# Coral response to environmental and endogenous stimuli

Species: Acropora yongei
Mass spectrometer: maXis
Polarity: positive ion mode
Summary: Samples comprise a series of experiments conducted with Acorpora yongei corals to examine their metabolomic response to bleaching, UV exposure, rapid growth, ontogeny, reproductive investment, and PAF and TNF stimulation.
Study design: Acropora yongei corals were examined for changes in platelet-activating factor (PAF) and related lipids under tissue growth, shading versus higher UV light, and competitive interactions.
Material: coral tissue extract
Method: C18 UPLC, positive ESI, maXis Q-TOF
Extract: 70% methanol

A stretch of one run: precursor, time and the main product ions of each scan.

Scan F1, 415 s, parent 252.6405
MAJOR (above 50% of base peak): [136.931]
MODERATE (15-50%): [190.965,174.947,154.941,118.920,102.926]
MINOR (below 15%): [237.188,210.962,193.959,192.957,189.125,182.977,178.964,176.963,175.966,175.952,172.985,172.950,154.907,150.063,138.922,136.951,135.114,122.915,120.959,120.934,117.998,102.945]

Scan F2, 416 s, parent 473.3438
MAJOR (above 50% of base peak): [473.344]
MODERATE (15-50%): [471.301,138.068]
MINOR (below 15%): [462.238,449.322,448.243,439.267,415.226,407.191,407.063,391.168,387.332,380.310,363.156,351.830,348.980,345.247,329.128,297.320,292.892,289.297,284.298,249.163,223.067,217.100,189.120,165.083,149.046]

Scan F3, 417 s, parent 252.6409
MAJOR (above 50% of base peak): [154.941,136.931,118.920]
MODERATE (15-50%): [192.959,190.964,175.955,174.946,172.953]
MINOR (below 15%): [249.990,245.090,230.967,229.984,211.980,210.966,204.939,194.966,187.923,183.018,179.967,162.944,156.936,149.932,149.032,125.082,124.016,120.920,110.975,102.924]

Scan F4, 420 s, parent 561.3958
MAJOR (above 50% of base peak): [561.403]
MODERATE (15-50%): [558.676,545.345,505.237,452.268,431.350,411.225,403.278,341.228,299.203,217.077,165.168,164.024,140.110,137.066]
MINOR (below 15%): [535.284,523.247,517.387,476.045,475.155,396.112,380.885,349.187,335.135,291.189,286.147,205.130,131.028]

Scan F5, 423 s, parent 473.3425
MAJOR (above 50% of base peak): [473.341]
MINOR (below 15%): [471.265,457.325,454.257,432.254,427.233,405.160,371.266,363.246,357.195,353.178,350.267,349.943,335.217,331.265,317.165,307.169,289.143,270.317,247.118,223.060,208.090,207.995,207.135,202.923,188.917,167.915,112.052]

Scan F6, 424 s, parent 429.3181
MAJOR (above 50% of base peak): [429.318]
MINOR (below 15%): [401.348,393.236,390.254,389.252,387.217,376.191,375.192,373.217,371.262,371.109,370.209,357.191,350.938,334.860,317.190,316.856,306.893,294.891,276.894,269.170,259.133,213.109,195.884,194.128,189.007,179.142,128.953]

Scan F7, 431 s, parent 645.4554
MAJOR (above 50% of base peak): [645.450]
MODERATE (15-50%): [643.540,643.171,584.768,580.220,417.028,391.282,390.227,367.148,337.111,313.187,293.130,272.070,268.945,258.900,257.177,252.156,213.139,195.002,184.089,184.069,181.124,178.097,171.115,150.100,105.068,104.121,104.105]

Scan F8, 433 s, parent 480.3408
MAJOR (above 50% of base peak): [308.332]
MODERATE (15-50%): [426.827,407.308,406.305,398.166,327.344,326.339,309.334,293.165,166.940,155.068,155.014]
MINOR (below 15%): [480.344,436.345,421.209,367.199,365.192,350.022,341.706,339.334,305.265,227.055,222.123,157.015,141.009,136.120,98.982,98.097]

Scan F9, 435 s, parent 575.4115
MAJOR (above 50% of base peak): [575.408]
MODERATE (15-50%): [406.324,129.060]
MINOR (below 15%): [573.381,539.694,527.370,497.212,445.294,442.493,439.810,425.251,421.924,411.237,396.868,393.340,389.301,368.214,367.195,357.237,329.244,323.151,319.267,304.913,294.133,283.701,261.140,254.973,133.095]

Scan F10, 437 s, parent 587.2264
MAJOR (above 50% of base peak): [587.225]
MODERATE (15-50%): [527.221,484.237]
MINOR (below 15%): [544.239,537.822,528.200,527.424,512.217,511.216,507.658,491.234,475.167,472.840,461.788,456.177,455.234,420.816,400.842,384.833,367.206,351.218,313.123,275.033,202.100,197.083,192.982,163.148,107.968]

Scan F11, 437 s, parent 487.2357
MAJOR (above 50% of base peak): [368.199,367.194]
MODERATE (15-50%): [404.268,385.208,277.169,256.915]
MINOR (below 15%): [476.308,473.346,472.347,471.249,464.349,446.256,440.251,423.224,421.997,419.215,417.016,411.127,406.135,371.191,364.036,345.117,255.084,219.072,213.101,178.017,177.002,131.016]

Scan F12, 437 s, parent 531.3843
MAJOR (above 50% of base peak): [531.386]
MODERATE (15-50%): [334.886,189.040]
MINOR (below 15%): [473.294,463.273,457.330,444.387,400.838,384.212,372.906,370.872,370.845,333.191,293.083,291.232,278.991,267.153,265.107,241.087,197.120,194.936,188.928,184.036,181.073,154.993,143.105,107.966,106.969]

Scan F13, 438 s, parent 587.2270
MAJOR (above 50% of base peak): [587.226]
MODERATE (15-50%): [171.001]
MINOR (below 15%): [569.194,546.427,543.239,491.274,465.714,455.217,442.388,434.259,431.250,422.271,415.201,403.137,371.160,363.288,361.216,354.208,353.224,338.956,335.232,333.275,331.896,324.896,318.919,308.066,299.110,273.224]

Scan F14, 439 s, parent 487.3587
MAJOR (above 50% of base peak): [487.359]
MODERATE (15-50%): [368.197,367.191]
MINOR (below 15%): [471.324,454.313,433.285,406.934,403.286,359.256,353.205,317.109,315.159,308.895,307.155,272.100,264.994,259.208,235.138,217.111,201.060,191.038,185.115,178.017,177.047,141.089,123.115,123.078,104.104]

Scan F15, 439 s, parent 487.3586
MAJOR (above 50% of base peak): [487.364,367.195]
MODERATE (15-50%): [471.323,368.195,176.989]
MINOR (below 15%): [485.333,484.505,477.187,468.424,445.261,421.303,420.200,404.801,404.276,375.281,365.138,361.932,361.221,338.209,323.370,300.906,254.050,236.970,219.072,148.006,137.097,124.050,122.935]

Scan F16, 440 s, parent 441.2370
MAJOR (above 50% of base peak): [337.205,319.197,107.970]
MODERATE (15-50%): [439.234,385.282,379.116,376.227,357.170,353.864,351.215,341.923,339.210,338.214,334.253,331.186,320.204,313.117,256.135,220.935,205.081,193.906,184.077,163.146,158.968,145.100,137.129,135.114,95.102]

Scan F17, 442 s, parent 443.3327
MAJOR (above 50% of base peak): [443.332]
MODERATE (15-50%): [441.295,323.183,311.140,291.164,274.980,252.060,169.070]
MINOR (below 15%): [440.288,412.330,401.264,385.164,383.264,334.834,329.098,317.204,315.080,313.095,309.163,305.208,294.863,282.937,255.160,249.115,240.089,225.109,193.092,107.963]

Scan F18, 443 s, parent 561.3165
MAJOR (above 50% of base peak): [195.003]
MODERATE (15-50%): [517.317,474.134,470.937,449.367,341.168,318.928,314.914,290.153,248.155,220.937,184.071,178.166,107.963,104.107]
MINOR (below 15%): [487.263,440.886,419.237,408.319,401.164,386.810,376.967,368.319,367.319,289.180,269.038,179.971,177.176]

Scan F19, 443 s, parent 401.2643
MAJOR (above 50% of base peak): [399.307]
MINOR (below 15%): [385.203,382.361,376.960,366.169,363.137,315.159,286.887,284.133,283.257,274.175,262.937,227.178,224.940,222.178,217.108,194.935,185.126,185.077,183.033,157.014,147.118,147.046,129.055,125.096,121.099,114.105,97.062]

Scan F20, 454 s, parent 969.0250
MAJOR (above 50% of base peak): [653.342]
MODERATE (15-50%): [655.328,654.852,654.348,653.848]
MINOR (below 15%): [727.259,654.884,653.590,653.272,652.024,650.850,650.328,555.334,393.339,343.178,339.144,338.300,338.249,337.875,337.275,337.226,337.166,337.108,336.136,335.262,335.210,335.145,331.236]

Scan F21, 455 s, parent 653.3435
MAJOR (above 50% of base peak): [653.347]
MODERATE (15-50%): [635.331,593.325,576.314,575.309,531.324]
MINOR (below 15%): [636.433,636.346,635.399,618.318,597.343,592.375,562.277,558.312,557.321,455.217,427.242,419.189,365.168,329.224,327.264,309.133,287.174,227.169,227.145,225.101,211.150,149.061]

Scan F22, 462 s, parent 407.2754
MAJOR (above 50% of base peak): [407.275]
MODERATE (15-50%): [295.152,281.173]
MINOR (below 15%): [405.220,359.267,355.156,350.163,349.195,344.255,343.218,341.223,305.243,297.144,296.149,289.140,282.174,249.071,245.114,213.077,208.122,195.130,177.062,159.968,155.105,155.013,149.023,147.118,117.071]

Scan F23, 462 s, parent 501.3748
MAJOR (above 50% of base peak): [501.372]
MODERATE (15-50%): [485.324]
MINOR (below 15%): [499.343,465.228,446.226,445.171,420.191,412.900,403.272,397.169,374.275,357.210,328.860,326.860,319.878,300.222,289.157,247.037,236.122,227.073,220.210,187.157,168.072,163.109,162.942,140.064,135.125,107.051]

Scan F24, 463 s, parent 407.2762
MAJOR (above 50% of base peak): [407.276]
MODERATE (15-50%): [295.152,281.170,223.914,167.098,167.068,165.095,144.042]
MINOR (below 15%): [373.255,335.417,311.196,292.224,282.171,277.172,257.102,254.915,239.048,224.912,219.068,205.075,184.068,169.054,166.066,161.093,148.126,127.116,112.052,111.041]

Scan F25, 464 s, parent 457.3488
MAJOR (above 50% of base peak): [457.349]
MINOR (below 15%): [455.331,451.703,428.443,413.167,401.300,391.277,387.240,376.870,339.802,327.180,316.024,313.193,295.209,295.202,295.190,267.171,251.129,213.010,195.099,192.177,186.950,182.119,166.957,166.911,165.026,149.126,138.983]

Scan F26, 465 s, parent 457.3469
MAJOR (above 50% of base peak): [457.350]
MODERATE (15-50%): [313.215]
MINOR (below 15%): [439.253,416.251,415.144,401.292,395.261,391.332,375.145,352.812,344.798,336.172,332.207,332.080,331.221,328.871,314.166,313.189,313.067,308.216,297.195,295.185,287.197,248.123,158.963,155.033,135.113,134.998]

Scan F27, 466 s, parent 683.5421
MAJOR (above 50% of base peak): [353.266]
MODERATE (15-50%): [355.215,354.271,351.239]
MINOR (below 15%): [681.383,640.372,623.429,620.838,536.360,487.773,477.398,466.813,466.757,458.147,435.192,430.864,414.876,365.190,359.214,354.310,353.313,352.729,349.154,347.980,339.109,305.222,280.899,156.008]

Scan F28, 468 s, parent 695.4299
MAJOR (above 50% of base peak): [367.195]
MODERATE (15-50%): [437.192,396.824,368.196,140.152]
MINOR (below 15%): [692.468,689.633,430.295,429.289,427.221,385.212,382.249,374.225,373.221,370.203,369.268,367.267,366.969,353.295,351.210,342.891,336.235,334.901,248.202,243.935,194.131,184.080,123.116]

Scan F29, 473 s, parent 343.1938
MAJOR (above 50% of base peak): [343.191]
MODERATE (15-50%): [263.094,157.100,121.102]
MINOR (below 15%): [341.385,341.189,287.225,249.113,247.125,245.080,227.097,203.148,195.066,193.054,192.044,189.054,161.025,141.022,139.008,133.104,133.028,132.089,123.083,119.018,107.087,105.068,105.001,91.053]

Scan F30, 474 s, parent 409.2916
MAJOR (above 50% of base peak): [281.172]
MODERATE (15-50%): [409.292,407.276,349.221,337.166,332.175,327.212,315.267,297.257,282.177,217.058,189.166,185.058,177.167,169.047,147.077,127.113,122.100,119.084,117.069]
MINOR (below 15%): [350.204,241.201,180.076,179.044,161.133,129.032,123.114,109.098]

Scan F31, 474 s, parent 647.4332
MAJOR (above 50% of base peak): [343.192]
MODERATE (15-50%): [361.206,344.197]
MINOR (below 15%): [647.433,574.214,549.189,520.214,480.256,461.266,430.295,418.854,393.199,390.223,384.232,363.218,362.203,361.273,345.213,342.239,327.055,305.139,302.226,277.129,237.163,225.158,173.131,158.965,121.104]

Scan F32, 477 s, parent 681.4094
MAJOR (above 50% of base peak): [681.400]
MODERATE (15-50%): [679.468,678.333,619.357,603.360,539.250,537.502,531.821,527.315,519.509,461.194,435.247,414.257,413.257,383.218,326.900,297.203,290.204,231.149,206.100,193.087,183.114,166.937,163.150,161.100,151.150,133.097,121.101]

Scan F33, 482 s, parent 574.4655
MAJOR (above 50% of base peak): [574.469]
MODERATE (15-50%): [104.106]
MINOR (below 15%): [545.199,529.766,517.222,516.236,497.735,497.211,437.845,421.224,411.184,404.992,404.292,403.289,398.852,397.304,386.270,385.269,373.909,361.254,348.147,267.091,247.206,177.179,161.030,132.099,114.923,105.106]

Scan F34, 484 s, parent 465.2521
MAJOR (above 50% of base peak): [447.241]
MODERATE (15-50%): [448.240,447.354,447.131,438.250,420.249,415.291,405.230,387.218,365.283,324.007,312.324,248.880,245.055,176.111,146.104,137.020,133.985,122.109]
MINOR (below 15%): [449.044,425.935,393.288,372.242,301.113,292.902,277.143,242.852,148.018]

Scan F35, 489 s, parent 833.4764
MAJOR (above 50% of base peak): [833.482,184.073]
MODERATE (15-50%): [830.591,621.433,185.070]
MINOR (below 15%): [795.381,777.456,771.972,705.485,678.722,585.129,526.821,515.276,496.887,466.835,442.266,371.263,335.232,314.671,313.289,302.904,299.006,226.951,210.087,200.952,107.967,98.983,91.049]

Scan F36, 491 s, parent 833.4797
MAJOR (above 50% of base peak): [184.072]
MODERATE (15-50%): [831.598,830.574,620.435]
MINOR (below 15%): [833.474,831.460,830.754,818.547,812.614,778.476,622.440,620.248,616.146,601.347,599.528,528.846,420.885,414.775,383.295,381.229,376.874,335.939,316.917,291.867,266.151,226.939,185.074,158.965]

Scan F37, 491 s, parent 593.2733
MAJOR (above 50% of base peak): [593.276]
MODERATE (15-50%): [591.326,559.379,533.242,389.307,379.708,323.140,262.923,226.962,91.055]
MINOR (below 15%): [561.273,534.253,519.338,510.379,505.418,470.311,463.234,462.806,398.260,391.238,355.234,337.275,327.901,313.260,302.149,301.150,207.095,111.113]

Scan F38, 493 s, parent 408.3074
MAJOR (above 50% of base peak): [250.177]
MODERATE (15-50%): [390.219,361.079,347.293,266.169,222.181,206.155,184.075,157.002,122.056]
MINOR (below 15%): [406.315,406.210,337.038,295.164,279.210,268.187,251.177,248.158,221.173,220.159,206.108,192.128,179.118,166.069,145.061,136.075,135.090,127.111]

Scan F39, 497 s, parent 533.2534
MAJOR (above 50% of base peak): [533.255]
MODERATE (15-50%): [531.366,516.241,515.243]
MINOR (below 15%): [531.429,531.293,531.261,527.433,513.987,513.382,505.262,477.233,473.303,464.347,445.226,434.350,428.299,357.274,339.201,314.167,308.195,263.838,262.940,241.123,222.178,221.221,191.073,135.005]

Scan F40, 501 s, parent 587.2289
MAJOR (above 50% of base peak): [587.229]
MINOR (below 15%): [573.356,545.257,544.280,544.244,543.230,527.210,515.228,511.217,508.421,500.215,496.222,485.236,484.219,482.198,481.197,481.006,475.244,468.233,457.155,444.756,437.246,368.194,301.216,240.105,220.934,175.957,140.067]

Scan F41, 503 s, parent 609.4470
MAJOR (above 50% of base peak): [609.439,307.230]
MODERATE (15-50%): [549.535,499.397,492.360,391.254,389.241,349.203,347.172,342.902,309.244,293.154,291.195,257.247,241.161,199.127,189.122,187.146,161.130,159.115,149.129,149.092,147.115,131.112,131.087,129.071,109.106,105.069]

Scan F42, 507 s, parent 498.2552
MAJOR (above 50% of base peak): [361.156,347.142,341.178,313.148]
MODERATE (15-50%): [498.260,443.280,362.164,361.661,359.252,348.147,342.181,331.223,331.159,321.049,280.126,266.121,261.031,228.056,226.944,219.053,211.055,147.121]
MINOR (below 15%): [476.270,360.177,343.171,314.150,275.122,225.163]

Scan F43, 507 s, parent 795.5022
MAJOR (above 50% of base peak): [184.073]
MODERATE (15-50%): [493.283,359.259,331.226]
MINOR (below 15%): [780.564,633.445,360.262,291.213,285.216,267.213,229.195,202.131,201.163,189.127,187.147,185.076,183.114,175.147,171.119,161.135,155.071,149.130,145.097,133.102,121.100,105.068,104.107,95.087]

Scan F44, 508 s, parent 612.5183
MAJOR (above 50% of base peak): [612.519]
MODERATE (15-50%): [297.205]
MINOR (below 15%): [610.541,553.321,349.201,327.235,327.171,298.205,277.193,260.163,257.248,257.158,239.237,239.107,237.136,226.953,199.140,195.174,177.165,158.966,147.118,144.101,143.084,124.041,115.056,113.130,105.066,85.043]

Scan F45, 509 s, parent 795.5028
MAJOR (above 50% of base peak): [184.073]
MODERATE (15-50%): [239.179,155.082]
MINOR (below 15%): [780.555,726.385,633.453,633.393,591.434,588.229,450.263,439.246,413.197,401.265,359.261,332.229,331.223,285.219,279.178,253.194,241.189,211.144,193.123,175.151,149.136,149.100,143.084,120.087,111.079]

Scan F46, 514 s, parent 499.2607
MAJOR (above 50% of base peak): [361.160,341.179]
MODERATE (15-50%): [418.735,359.195,348.150,342.183,333.239,316.168,315.164,235.136,228.058,145.053]
MINOR (below 15%): [370.167,359.252,334.245,312.202,290.788,271.336,269.138,245.124,229.120,219.013,208.030,195.100,175.156,121.102,109.104,97.027]

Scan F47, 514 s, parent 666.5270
MAJOR (above 50% of base peak): [666.531]
MODERATE (15-50%): [503.257,418.236]
MINOR (below 15%): [664.755,664.535,664.427,624.450,619.481,526.484,524.518,499.776,435.202,409.282,385.224,361.152,333.177,326.217,267.199,255.139,247.235,243.951,226.950,189.068,170.965,161.131,144.100,119.084,105.069]

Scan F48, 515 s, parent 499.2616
MAJOR (above 50% of base peak): [499.264,341.178,315.163]
MODERATE (15-50%): [362.164,361.663,361.162,348.152,342.179,333.239,316.168]
MINOR (below 15%): [497.194,418.252,371.179,363.151,359.270,359.176,357.167,346.174,333.168,321.057,267.120,255.069,242.200,241.189,228.058,219.053,144.033,105.074]

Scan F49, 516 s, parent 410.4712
MAJOR (above 50% of base peak): [410.473]
MINOR (below 15%): [408.269,407.990,405.289,389.202,381.176,377.269,371.167,335.167,291.039,270.311,242.287,214.248,193.192,187.220,184.072,179.054,178.089,166.061,165.055,159.079,150.144,150.127,149.097,147.118,122.104]

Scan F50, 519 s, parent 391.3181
MAJOR (above 50% of base peak): [179.141]
MODERATE (15-50%): [180.148,123.080]
MINOR (below 15%): [389.304,389.143,359.288,356.192,350.275,331.258,323.255,315.159,262.192,251.086,203.182,195.172,193.159,177.168,167.137,161.126,151.104,137.096,133.090,130.979,110.909,109.062,106.078,105.074,101.057]

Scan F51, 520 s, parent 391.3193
MAJOR (above 50% of base peak): [391.324,179.144,123.080]
MODERATE (15-50%): [360.309,350.029,349.278,336.265,335.255,247.203,225.908,195.099,193.162,189.130,177.126,153.084,149.029,148.122,147.113,137.136,136.122,135.113,134.102,133.104,125.096,123.116,119.088,93.075,91.060]
